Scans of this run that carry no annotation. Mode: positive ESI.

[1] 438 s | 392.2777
above 25% of base peak: 375.3152, 374.3051, 250.1807, 222.1832, 221.1761, 178.1228, 164.1018
below 25%: 376.3142, 290.2087, 238.1731, 236.1640, 194.1511, 188.0691, 150.0891

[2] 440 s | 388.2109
above 25% of base peak: 368.3470, 328.8835, 302.2126, 286.8667, 276.1963, 228.9298, 222.9657, 221.1815, 220.1666, 202.1335, 195.1227, 183.1299, 166.1192, 155.8522

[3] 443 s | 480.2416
above 25% of base peak: 478.2341
below 25%: 478.3269, 476.6949, 456.4601, 450.2953, 425.9490, 414.2440, 409.2850, 401.7996, 395.8784, 349.2874, 269.1452, 218.0754, 115.1115

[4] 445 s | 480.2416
above 25% of base peak: 478.2288
below 25%: 454.7822, 448.2630, 446.9781, 445.0912, 411.0541, 359.2799, 309.1884, 291.8152, 278.2041, 254.9474, 234.2960, 193.9681, 119.1167

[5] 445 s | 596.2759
above 25% of base peak: 424.2033, 422.2070
below 25%: 594.3181, 495.2333, 461.2693, 460.2643, 429.2442, 425.2078, 423.2084, 394.2103, 389.2438, 388.2440, 386.2327, 278.2089

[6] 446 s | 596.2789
above 25% of base peak: 424.2048, 422.2070
below 25%: 495.2335, 478.2342, 466.2159, 464.2163, 461.2722, 460.2680, 425.2074, 423.2099, 388.2445

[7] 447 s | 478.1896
above 25% of base peak: 476.3101, 475.3229, 466.6643, 457.0979, 416.1775, 409.9292, 403.9162, 399.0718, 365.8499, 338.9629, 284.8683, 270.2496, 197.7835, 143.0879

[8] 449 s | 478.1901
above 25% of base peak: 476.3281, 475.3184, 475.2405, 463.1205, 449.0884, 427.0580, 415.1511, 370.8835, 342.3933, 283.1480, 270.9829, 267.1607, 226.9590, 197.9767

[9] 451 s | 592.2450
above 25% of base peak: 422.2062
below 25%: 590.3900, 495.2333, 465.2139, 464.2214, 460.2630, 456.2323, 425.2046, 423.2086, 394.2109, 388.2467, 278.2110, 266.0583, 163.2134

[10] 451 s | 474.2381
above 25% of base peak: 449.1474, 433.1409, 426.2155, 418.1894, 417.2865, 370.9181, 330.2419, 322.0379, 280.1558, 262.9299, 225.0385, 219.0815, 202.1313, 182.0168

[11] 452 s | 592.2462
above 25% of base peak: 422.2068
below 25%: 560.3535, 496.2302, 464.2164, 460.2662, 450.2316, 428.2334, 423.2079, 422.2656, 416.2779, 388.2456, 352.2051, 316.2213, 260.1982

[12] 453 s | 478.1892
above 25% of base peak: 476.2682
below 25%: 476.1994, 475.2784, 463.8099, 448.7972, 441.3082, 434.1973, 434.1226, 397.9792, 390.8894, 323.2350, 276.9011, 233.0822, 120.9917

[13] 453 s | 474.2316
above 25% of base peak: 409.2927, 408.3352, 402.0186, 359.1477, 354.9103, 341.2379, 322.9024, 299.0591, 273.1819, 199.1261, 193.1264, 157.0170, 146.0907, 145.1829

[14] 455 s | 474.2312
above 25% of base peak: 470.2824, 458.2560, 458.2091, 457.1874, 451.1360, 434.3262, 425.4723, 373.2827, 365.1881, 336.9182, 324.3023, 286.0686, 263.1236, 220.1815

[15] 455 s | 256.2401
above 25% of base peak: 251.9854, 244.7883, 241.1561, 240.2732, 223.2125, 190.0007, 188.9900, 174.9432, 170.9343, 149.1370, 135.0562, 123.1110, 116.1064, 102.0894

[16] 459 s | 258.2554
above 25% of base peak: 256.2620, 207.1767, 121.1012
below 25%: 236.1641, 224.2037, 202.1452, 189.0558, 184.9794, 181.9660, 162.0817, 160.8806, 159.8953, 147.1197, 95.0882

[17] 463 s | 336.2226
above 25% of base peak: 225.1298, 224.1291
below 25%: 289.1837, 289.1330, 257.9367, 195.0896, 191.1409, 189.8226, 165.0877, 153.0801, 152.1116, 150.0668, 135.0540, 119.0908

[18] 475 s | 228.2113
above 25% of base peak: 210.2195, 203.1366, 172.1176, 154.1554, 151.1487, 128.9456, 125.9132

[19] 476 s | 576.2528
above 25% of base peak: 480.2312, 478.2309, 477.2224, 448.1872, 443.2604, 442.2562, 406.2106, 302.1356, 279.1927
below 25%: 479.2325, 450.1840, 420.1852, 419.1805, 384.2124

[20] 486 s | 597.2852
above 25% of base peak: 540.9169, 498.1996, 466.1452, 424.8951, 424.2261, 376.3266, 363.1874, 336.1521, 330.2425, 319.1134, 291.2654, 260.0601, 256.9088, 158.9607

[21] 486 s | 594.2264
above 25% of base peak: 592.2844, 528.8732, 485.2092, 464.1510, 461.2860, 459.2369, 458.2370, 425.1815, 422.2188, 305.1852, 302.2064, 262.9303, 262.0631, 188.0394

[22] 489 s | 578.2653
above 25% of base peak: 576.3052, 480.2300, 479.2394, 478.2328, 477.2264, 450.1848, 448.1857, 443.2587, 442.2535, 419.1813, 302.1364
below 25%: 441.2508, 408.2092, 406.2084

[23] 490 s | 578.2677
above 25% of base peak: 480.2291, 479.2298, 478.2322, 477.2252, 449.1905, 448.1876, 442.2562, 419.1847, 302.1365
below 25%: 450.1829, 443.2588, 406.2107, 279.1978, 253.0472

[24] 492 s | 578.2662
above 25% of base peak: 576.2999, 479.2357, 478.2286, 477.2225, 450.1827, 448.1866, 442.2560, 334.0744, 302.1351
below 25%: 449.1924, 421.1836, 418.2155, 414.2588, 406.2103

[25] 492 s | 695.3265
above 25% of base peak: 692.5197, 691.9700, 685.7602, 661.5081, 590.1089, 512.8470, 466.8757, 424.8905, 374.3103, 354.8773, 334.1193, 288.9193, 240.0514, 220.9373

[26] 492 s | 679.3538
above 25% of base peak: 677.8469, 677.4361, 676.3712, 673.9514, 643.5499, 546.2985, 541.7825, 467.5424, 375.4623, 373.2023, 344.2558, 220.1847, 183.1033, 153.8888

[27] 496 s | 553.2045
above 25% of base peak: 536.5151, 519.0210, 518.9621, 518.3259, 486.8708, 438.2277, 406.2196, 388.2053, 296.1041, 207.1724, 184.0577, 182.0405, 177.1585, 108.0457

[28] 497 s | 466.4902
above 25% of base peak: 464.3253, 464.1987, 463.2540, 437.8464, 374.1371, 330.9226, 308.1715, 291.1600, 246.9446, 242.2795, 224.0698, 219.1024, 219.0818, 208.0326

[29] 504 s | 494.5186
above 25% of base peak: 492.5519, 473.3604, 430.9163, 356.9167, 271.3077, 270.3155, 242.2856, 234.0315, 226.9549, 221.1188, 220.9324, 218.9228, 208.8945, 200.8939

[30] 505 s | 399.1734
above 25% of base peak: 397.2152, 377.0332, 350.7808, 338.2311, 334.9674, 314.0222, 293.9509, 283.2623, 262.9271, 179.8571, 165.9118, 158.0663, 153.0556, 137.0804

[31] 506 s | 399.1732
above 25% of base peak: 397.2402, 359.6541, 357.1339, 330.9407, 317.8988, 286.3114, 264.9314, 243.0717, 227.8747, 206.9033, 194.1099, 184.1118, 156.1384, 128.9570

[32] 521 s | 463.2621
above 25% of base peak: 373.1407, 366.2273, 327.9356, 301.2073, 257.0778, 243.9393, 243.2870, 237.1191, 225.0776, 181.0920, 146.8592

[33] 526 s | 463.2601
above 25% of base peak: 444.4153, 434.1682, 423.2215, 420.2792, 385.8699, 327.1319, 311.1050, 242.2884, 237.1248, 211.0077, 208.0866, 161.0646

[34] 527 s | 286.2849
above 25% of base peak: 284.2949
below 25%: 282.7930, 268.2969, 268.2643, 264.1573, 248.2435, 247.0347, 242.2511, 235.2044, 220.9370, 213.1548, 190.0060, 156.9845, 144.1012

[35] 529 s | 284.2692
above 25% of base peak: 277.2556, 264.0344, 243.2618, 235.8977, 231.7898, 222.8052, 217.7844, 187.0798, 180.0062, 144.1395, 131.1215, 111.1222, 102.0894, 86.0124

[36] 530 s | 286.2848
above 25% of base peak: 284.2957
below 25%: 271.1235, 268.3033, 263.7110, 243.9325, 243.2275, 237.0910, 227.1357, 220.9343, 191.8482, 169.1954, 130.1253, 120.9063, 118.0180

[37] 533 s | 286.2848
above 25% of base peak: 284.2929
below 25%: 284.3315, 271.0218, 268.2966, 245.8974, 220.9346, 180.1101, 178.9370, 168.8771, 166.1754, 110.9522, 93.0970

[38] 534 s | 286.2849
above 25% of base peak: 284.2965, 253.1994, 204.9837, 180.0674
below 25%: 270.2722, 265.8901, 255.1028, 217.1122, 216.9188, 215.2281, 183.1135, 147.1145, 138.8376, 129.0900

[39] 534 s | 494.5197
above 25% of base peak: 459.7856, 445.0906, 424.9064, 385.1819, 356.9126, 324.9614, 292.9036, 270.3082, 245.8784, 228.9235, 226.9554, 220.9495, 158.9677, 56.0529

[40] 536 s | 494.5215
above 25% of base peak: 492.5522, 479.2525, 456.3236, 427.2016, 415.3738, 382.2938, 362.9248, 356.9071, 288.9214, 268.3001, 242.2882, 226.9514, 216.1342, 135.0537

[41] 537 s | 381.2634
above 25% of base peak: 379.7534, 373.2936, 362.1972, 359.2833, 348.2576, 345.2155, 306.2802, 259.2417, 245.1585, 243.9387, 226.9569, 182.0461, 142.9330, 109.1029

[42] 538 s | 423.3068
above 25% of base peak: 421.2319, 409.3687, 401.1847, 379.2956, 378.9430, 371.2393, 362.1439, 357.1558, 341.1934, 288.9240, 284.9114, 197.8559

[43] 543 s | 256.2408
above 25% of base peak: 242.1423, 239.2527, 238.2464, 224.2000, 215.1433, 214.2106, 195.9209, 190.9780, 175.8308, 164.8007, 156.9943, 144.0222, 141.1630, 122.0378

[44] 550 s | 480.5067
above 25% of base peak: 478.5253, 478.2303, 477.3286, 420.4380, 345.3152, 305.8067, 288.9191, 285.0123, 263.2167, 257.2717, 251.7671, 228.2736, 226.9617, 188.1043

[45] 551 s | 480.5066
above 25% of base peak: 445.3048, 428.5144, 369.1950, 350.2285, 349.1791, 340.9327, 334.7807, 288.9213, 262.9328, 249.2036, 242.2819, 206.0449, 140.1426, 120.1526

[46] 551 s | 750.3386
above 25% of base peak: 712.3906, 711.3773, 710.3821, 709.3790
below 25%: 746.5198, 693.3350, 653.3166, 496.5783, 494.5723, 362.9360, 350.9066, 288.9260, 228.9567, 226.9542

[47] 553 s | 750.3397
above 25% of base peak: 711.3801, 710.3843, 709.3780
below 25%: 747.8567, 713.3771, 712.3844, 695.3417, 693.3469, 614.8593, 550.2480, 451.2662, 386.2371, 362.9549, 226.9500

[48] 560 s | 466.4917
above 25% of base peak: 463.3343, 444.1469, 435.4005, 418.9667, 416.6889, 359.0497, 270.3116, 261.8499, 243.2871, 242.2790, 214.2543, 211.0624, 171.0018, 140.1467

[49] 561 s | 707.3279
above 25% of base peak: 705.5661, 705.4850, 642.4036, 573.0726, 514.8625, 496.5833, 494.5869, 375.9129, 368.1447, 345.2085, 297.1833, 288.9195, 284.1701, 226.9495

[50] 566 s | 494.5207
above 25% of base peak: 492.5510, 491.3823, 456.9150, 430.9033, 362.9229, 356.9077, 337.3017, 294.9441, 290.9287, 288.9273, 270.3099, 242.2853, 226.9502, 213.9662

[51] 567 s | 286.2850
above 25% of base peak: 284.3279, 284.2934, 246.0008, 220.9469, 157.0844, 111.1160

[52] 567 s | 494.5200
above 25% of base peak: 492.5557, 492.2915, 449.9534, 426.1375, 373.7095, 357.1522, 356.9215, 288.9217, 274.7994, 270.3119, 242.2839, 226.9504, 169.0895, 134.9984

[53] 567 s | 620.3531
above 25% of base peak: 618.4327, 617.9361, 617.4508, 617.4106, 609.4153, 608.8849, 576.7083, 498.9097, 418.8856, 367.9120, 365.1424, 362.9290, 263.1333, 158.9618

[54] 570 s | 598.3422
above 25% of base peak: 596.4208, 595.3949, 594.8206, 587.4004, 541.7724, 483.7677, 397.1898, 396.9915, 365.2526, 362.9283, 261.0360, 252.9781, 226.9496, 226.0725

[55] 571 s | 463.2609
above 25% of base peak: 461.1825, 461.0671, 460.7789, 460.2727, 404.0081, 385.8192, 369.1648, 350.3097, 349.3058, 242.2831, 230.9061, 228.9448, 226.9488, 184.8898

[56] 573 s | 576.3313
above 25% of base peak: 574.4059, 573.8970, 573.3937, 573.3364, 548.7188, 544.8196, 540.8476, 518.9023, 439.7547, 436.8718, 373.8286, 358.2622, 270.2725, 188.1046

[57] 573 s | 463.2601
above 25% of base peak: 461.3578, 407.2383, 397.2929, 381.6562, 362.9174, 361.2401, 353.2292, 349.2947, 307.1378, 243.2836, 227.9613, 224.9430, 215.0970, 111.0446

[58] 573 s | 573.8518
above 25% of base peak: 570.3557, 556.1176, 540.0184, 524.3242, 463.2318, 443.8997, 439.2374, 439.1457, 438.9455, 390.3272, 301.1516, 261.1517, 251.1237, 235.8397

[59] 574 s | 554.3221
above 25% of base peak: 552.3750, 551.8884, 551.3490, 545.5027, 532.3743, 519.5192, 511.3153, 420.9035, 358.2698, 352.8985, 336.2573, 314.2509, 304.0594, 171.0695

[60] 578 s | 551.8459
above 25% of base peak: 549.7208, 549.4363, 549.3383, 548.3407, 543.3767, 528.0025, 520.0220, 497.0528, 418.8483, 302.2193, 276.1729, 226.9557, 166.0882, 115.1220

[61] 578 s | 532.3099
above 25% of base peak: 530.3729, 529.3710, 528.8298, 522.8568, 394.7695, 362.9204, 254.1373, 226.9470, 226.2156, 221.1120, 188.1014, 162.0659, 144.0747, 133.0862

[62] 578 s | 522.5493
above 25% of base peak: 520.5820, 519.2548, 490.3054, 456.8416, 446.4429, 389.2970, 385.1698, 320.8623, 264.1244, 199.1005, 173.0109, 162.8700, 160.1867, 137.0565

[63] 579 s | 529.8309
above 25% of base peak: 527.4035, 521.3563, 495.3369, 472.3503, 467.4975, 465.2063, 460.2974, 430.9146, 403.4035, 395.2283, 362.9287, 266.1690, 226.9541, 175.1270

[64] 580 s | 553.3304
above 25% of base peak: 551.5950, 551.3401, 550.5970, 539.4993, 531.6064, 524.3685, 509.1475, 425.2823, 420.8864, 365.9822, 232.1318, 226.9554, 193.1565, 166.9456

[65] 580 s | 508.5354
above 25% of base peak: 506.5620, 505.7945, 476.8066, 443.7519, 438.2296, 387.4593, 384.2331, 371.1892, 337.1437, 329.2473, 256.2989, 220.9344, 184.9110, 158.9650

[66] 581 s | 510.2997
above 25% of base peak: 508.5810
below 25%: 507.3481, 499.8494, 469.2849, 410.4678, 397.2351, 359.2716, 358.2771, 331.1715, 286.2093, 270.3112, 243.1527, 145.0772, 144.0723

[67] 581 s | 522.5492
above 25% of base peak: 520.5725, 519.8309, 519.3411, 394.2597, 385.1894, 362.2763, 270.3176, 262.1071, 252.8858, 226.9538, 220.1160, 200.0873, 184.8909, 171.0665

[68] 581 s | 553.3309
above 25% of base peak: 551.6909, 551.3315, 550.6270, 539.5179, 528.9901, 527.9837, 511.9667, 496.3694, 442.1899, 276.1561, 248.9019, 233.1759, 155.1051, 117.0880

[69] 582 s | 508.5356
above 25% of base peak: 506.5840, 499.3542, 411.4930, 410.4578, 407.8842, 397.2286, 373.2160, 364.2219, 327.7615, 325.2446, 314.7438, 303.1502, 256.3008, 254.1405

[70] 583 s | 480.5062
above 25% of base peak: 478.3176, 478.2274, 477.3158, 464.5166, 445.2666, 442.2904, 393.2056, 299.0896, 257.3163, 243.2924, 242.9263, 229.2456, 228.2705, 170.9885

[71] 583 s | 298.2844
above 25% of base peak: 273.1848, 256.2564, 249.8855, 231.8773, 184.8916, 159.9702, 158.9701, 139.1119

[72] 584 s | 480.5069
above 25% of base peak: 478.3166, 478.2448, 477.3251, 446.2079, 443.1992, 435.7863, 385.2404, 371.1551, 353.2661, 351.2009, 298.8007, 284.3307, 280.1753, 242.2846

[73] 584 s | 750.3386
above 25% of base peak: 711.3790, 710.3834, 709.3773
below 25%: 736.6248, 734.8382, 713.3920, 712.3815, 695.3366, 694.3369, 693.3441, 281.0686, 242.9234, 219.1017, 158.9637

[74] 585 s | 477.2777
above 25% of base peak: 475.3242, 441.2562, 441.0779, 373.2242, 365.2007, 364.7996, 343.1443, 292.3623, 282.3344, 269.1545, 256.3023, 153.0517, 140.0689, 111.1157

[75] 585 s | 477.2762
above 25% of base peak: 475.3282, 459.2354, 417.3062, 401.9984, 365.1874, 362.9208, 278.1838, 258.9117, 188.1043, 177.1157, 171.0635, 153.0565, 121.0156, 71.0207

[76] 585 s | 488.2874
above 25% of base peak: 486.3001, 485.1642, 482.2671, 477.3504, 411.3118, 409.7797, 401.1570, 354.0933, 349.3278, 226.9688, 217.0771

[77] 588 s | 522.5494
above 25% of base peak: 520.5883, 519.8307, 519.2973, 502.8807, 498.5350, 489.8339, 488.3341, 449.1631, 446.4891, 396.4872, 388.8559, 320.8717, 311.2975, 270.8676

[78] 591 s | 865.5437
above 25% of base peak: 796.8140, 728.8784, 660.8096, 494.2392, 385.8966, 376.3057, 320.8614, 301.3271, 287.1728, 226.9509
below 25%: 755.2924, 356.9256, 354.8497, 158.9651

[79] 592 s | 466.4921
above 25% of base peak: 443.1233, 429.2267, 404.2592, 353.7895, 329.2364, 328.8177, 306.2205, 305.1768, 242.2916, 241.8078, 209.0633, 182.0378, 146.1192, 116.1467

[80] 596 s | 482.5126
above 25% of base peak: 480.5497
below 25%: 480.2498, 479.3448, 447.8484, 447.0878, 437.2952, 419.3285, 413.2144, 402.6606, 343.1551, 277.8882, 256.2543, 254.2864, 172.1196

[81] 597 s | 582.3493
above 25% of base peak: 580.6276, 580.4262, 579.9230, 455.0489, 430.9067, 383.3369, 379.9160, 378.9122, 311.9301, 247.3098, 240.9487, 208.1151, 158.9627, 118.1239

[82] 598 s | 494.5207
above 25% of base peak: 492.5515, 488.9189, 474.3206, 448.3416, 414.2667, 413.2677, 362.9246, 361.1867, 327.3405, 306.1304, 288.9214, 270.3160, 226.9517, 158.9627

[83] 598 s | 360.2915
above 25% of base peak: 358.3635, 320.8530, 292.2501, 290.2160, 277.2586, 264.1279, 226.9499, 164.9055, 158.9652, 127.0789

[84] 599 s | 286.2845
above 25% of base peak: 284.7302, 284.3010, 221.9836, 220.9317, 219.9908, 203.0170, 198.9659, 196.9753, 178.9743, 177.9854, 170.0298, 167.9913, 148.1251, 144.0008

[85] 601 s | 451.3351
above 25% of base peak: 413.2659
below 25%: 448.6878, 414.2658, 405.3853, 338.3391, 315.1157, 301.1655, 296.1311, 265.8742, 210.1126, 204.9184, 191.9090, 190.0802, 142.9427

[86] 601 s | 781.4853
above 25% of base peak: 413.2664, 391.2819
below 25%: 778.5671, 777.5681, 430.8992, 416.2771, 415.2747, 414.2696, 393.2861, 392.2841, 392.1895, 301.1443, 226.9536, 189.0163

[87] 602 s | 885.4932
above 25% of base peak: 495.5670, 494.5638
below 25%: 882.5676, 854.9359, 683.8118, 496.5717, 496.3045, 495.3009, 413.2633, 411.4617, 294.9475, 270.9797, 226.9541, 158.9604

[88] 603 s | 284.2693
above 25% of base peak: 282.2233, 266.2860, 264.0180, 223.9947, 222.0008, 182.1911, 181.1719, 178.0252, 148.9351, 137.9060, 127.0340, 116.9697, 111.1221, 109.0987

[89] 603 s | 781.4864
above 25% of base peak: 414.2676, 413.2650, 391.2810
below 25%: 779.5038, 646.8153, 415.2684, 392.2879, 357.8363, 301.1853, 301.1364, 293.1761, 279.1546, 226.9570, 223.2151

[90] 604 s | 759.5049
above 25% of base peak: 392.2818, 391.2823
below 25%: 757.5605, 756.5184, 755.4697, 682.1306, 556.8724, 393.2932, 386.8550, 362.9266, 318.1673, 288.9291, 226.9535, 200.9626

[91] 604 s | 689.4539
above 25% of base peak: 687.5068, 687.0455, 563.3809, 533.7101, 490.4070, 451.3590, 442.8723, 420.8826, 391.2885, 363.9221, 320.1403, 226.9586, 218.9132, 158.1183

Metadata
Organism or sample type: Cyanobacteria
Mass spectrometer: maXis
Preparation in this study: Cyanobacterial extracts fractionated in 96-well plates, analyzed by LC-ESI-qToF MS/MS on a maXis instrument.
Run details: method: LC-ESI-qToF MS/MS, maXis
Study: Cyanobacteria
